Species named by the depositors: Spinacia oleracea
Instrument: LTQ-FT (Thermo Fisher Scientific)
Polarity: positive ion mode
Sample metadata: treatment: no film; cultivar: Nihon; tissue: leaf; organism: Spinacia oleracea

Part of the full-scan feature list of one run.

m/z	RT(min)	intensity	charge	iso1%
674.142	18.31	1.4e4	-	-
552.848	18.31	1.2e4	-	-
921.397	18.31	9.7e3	-	-
1382.073	18.31	9.0e3	-	-
1118.726	18.34	3.0e4	-	-
236.184	18.34	1.7e4	1	15
457.112	18.34	1.6e4	-	-
432.246	18.34	1.2e4	-	-
369.166	18.37	2.6e4	-	-
552.835	18.37	1.2e4	-	-
1105.629	18.37	1.0e4	-	-
964.030	18.37	9.9e3	-	-
440.149	18.43	2.3e4	-	-
1123.681	18.43	1.5e4	-	-
308.001	18.43	8.0e3	-	-
331.819	18.46	1.8e4	3	78
541.282	18.46	1.4e4	-	-
519.172	18.46	1.2e4	-	-
812.419	18.46	1.2e4	-	-
619.831	18.46	1.0e4	2	121
496.266	18.46	9.5e3	-	-
1120.733	18.46	9.3e3	-	-
425.250	18.46	7.9e3	-	-
728.621	18.49	3.0e4	-	-
620.081	18.49	1.7e4	-	-
1381.981	18.49	1.3e4	-	-
1117.492	18.49	1.0e4	-	-
728.871	18.49	9.6e3	-	-
469.354	18.49	9.6e3	-	-
460.684	18.49	9.6e3	-	-
496.725	18.52	2.9e4	2	43
728.370	18.52	2.9e4	-	-
379.039	18.52	2.5e4	1	16
789.712	18.52	1.7e4	-	-
728.119	18.52	1.6e4	-	-
1055.048	18.52	9.4e3	-	-
496.066	18.52	8.7e3	-	-
552.797	18.54	1.5e4	-	-
614.220	18.54	1.4e4	-	-
394.857	18.54	1.1e4	-	-
502.547	18.54	1.1e4	-	-
425.232	18.54	1.0e4	-	-
472.057	18.54	9.7e3	-	-
951.264	18.57	3.3e4	1	53
614.233	18.57	2.1e4	-	-
589.569	18.57	8.5e3	2	81
607.204	18.60	3.0e4	1	44
691.003	18.60	2.2e4	-	-
394.869	18.60	1.3e4	-	-
502.557	18.60	1.3e4	-	-
573.314	18.60	1.1e4	-	-
804.293	18.60	9.5e3	-	-
551.854	18.60	9.2e3	-	-
819.220	18.63	1.2e4	-	-
674.861	18.63	9.0e3	-	-
460.667	18.66	8.9e3	-	-
394.860	18.66	8.7e3	-	-
502.567	18.68	2.6e4	-	-
425.253	18.68	2.4e4	-	-
691.050	18.68	2.4e4	-	-
368.554	18.68	1.7e4	-	-
154.173	18.68	1.6e4	-	-
215.843	18.68	1.5e4	-	-
215.840	18.68	1.5e4	-	-
1105.600	18.68	1.4e4	-	-
614.211	18.68	1.2e4	-	-
327.695	18.68	1.1e4	-	-
325.195	18.68	1.1e4	-	-
327.691	18.68	1.0e4	-	-
345.527	18.68	1.0e4	-	-
223.500	18.68	9.1e3	-	-
198.185	18.68	8.0e3	-	-
349.581	18.72	3.1e4	-	-
789.730	18.72	2.8e4	-	-
1382.015	18.72	2.8e4	-	-
524.207	18.72	2.8e4	-	-
1105.627	18.72	2.8e4	-	-
921.363	18.72	2.5e4	-	-
394.876	18.72	2.5e4	-	-
552.834	18.72	2.5e4	-	-
460.687	18.72	2.5e4	-	-
921.343	18.72	2.3e4	-	-
269.802	18.72	2.2e4	-	-
215.842	18.72	2.2e4	-	-
359.737	18.72	2.2e4	-	-
359.733	18.72	2.2e4	-	-
359.729	18.72	2.1e4	-	-
406.165	18.72	2.1e4	-	-
502.576	18.72	2.0e4	-	-
269.804	18.72	2.0e4	-	-
394.882	18.72	1.9e4	-	-
349.573	18.72	1.9e4	-	-
179.869	18.72	1.8e4	-	-
539.597	18.72	1.8e4	-	-
460.679	18.72	1.7e4	-	-
425.259	18.72	1.7e4	-	-
539.604	18.72	1.7e4	-	-
460.694	18.72	1.6e4	-	-
425.241	18.72	1.6e4	-	-
349.469	18.72	1.6e4	3	64
